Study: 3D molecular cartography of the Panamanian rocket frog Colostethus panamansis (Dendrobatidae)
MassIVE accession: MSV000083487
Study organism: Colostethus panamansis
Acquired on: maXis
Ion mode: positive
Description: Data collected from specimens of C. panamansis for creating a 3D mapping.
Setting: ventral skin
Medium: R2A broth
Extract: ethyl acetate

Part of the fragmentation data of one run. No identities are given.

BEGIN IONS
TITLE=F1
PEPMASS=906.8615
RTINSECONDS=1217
158.9573 6
226.9510 100
294.9426 8
362.9305 47
363.9214 6
430.9171 37
432.9200 5
498.9031 14
566.8480 6
566.9080 6
END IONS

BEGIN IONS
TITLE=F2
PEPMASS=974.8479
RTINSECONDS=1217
158.9556 19
226.9529 100
294.9427 18
362.9311 57
430.9142 81
431.9281 10
498.9035 23
566.8909 25
634.8911 9
702.8869 7
END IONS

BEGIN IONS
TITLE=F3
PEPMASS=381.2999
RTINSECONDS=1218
112.0785 25
180.1015 30
225.1691 21
234.1131 34
236.1320 22
263.1370 39
265.1448 19
291.1651 82
292.1679 18
336.2269 100
END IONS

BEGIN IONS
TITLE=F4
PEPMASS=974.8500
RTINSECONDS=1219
158.9660 22
216.9250 8
226.9536 100
294.9349 8
362.9239 65
430.9166 56
431.9230 13
498.8824 12
566.9009 31
634.8664 13
END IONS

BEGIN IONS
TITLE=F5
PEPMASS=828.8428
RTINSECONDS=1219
158.9671 29
216.9254 36
217.1071 9
226.9523 100
294.9293 13
352.8996 34
362.9208 25
420.8950 21
422.8845 15
430.9149 9
END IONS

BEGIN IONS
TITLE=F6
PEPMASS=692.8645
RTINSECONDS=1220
147.0049 16
158.9613 42
159.9689 8
216.9260 73
218.9230 22
226.9540 100
236.9522 7
352.8837 15
362.9341 13
420.8923 15
END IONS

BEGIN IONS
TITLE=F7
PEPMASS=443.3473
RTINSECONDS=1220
131.0469 69
168.1112 78
238.1510 70
251.0301 100
298.1411 60
312.1743 63
337.2194 63
382.2050 58
441.2805 64
441.3091 76
END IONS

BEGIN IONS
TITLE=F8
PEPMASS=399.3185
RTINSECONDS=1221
165.0764 19
211.1181 24
225.1591 24
234.1002 38
291.1746 56
298.1669 25
311.3003 27
322.0552 20
336.2247 100
397.2503 20
END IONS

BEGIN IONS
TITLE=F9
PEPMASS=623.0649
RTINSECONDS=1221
158.9622 21
226.9653 25
331.9647 21
393.9615 22
415.9693 37
476.0056 32
477.9803 31
540.0081 100
541.0100 25
558.0126 35
END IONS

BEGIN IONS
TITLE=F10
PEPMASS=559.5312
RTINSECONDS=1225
119.0509 49
140.1035 60
158.9645 67
161.0279 49
211.0496 57
216.9122 54
218.9194 100
226.9484 75
246.9659 53
321.1848 59
END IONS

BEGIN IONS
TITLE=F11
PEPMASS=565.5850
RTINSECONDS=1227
158.9545 8
226.9636 24
281.2902 36
282.2741 100
283.2765 14
299.3084 13
309.3332 11
310.3130 88
311.3255 25
327.3448 19
END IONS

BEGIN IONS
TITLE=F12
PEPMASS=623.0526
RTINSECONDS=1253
331.9564 14
393.9721 27
413.9745 15
415.9738 16
455.9880 17
475.9943 26
477.9897 45
540.0068 100
541.0090 11
558.0165 38
END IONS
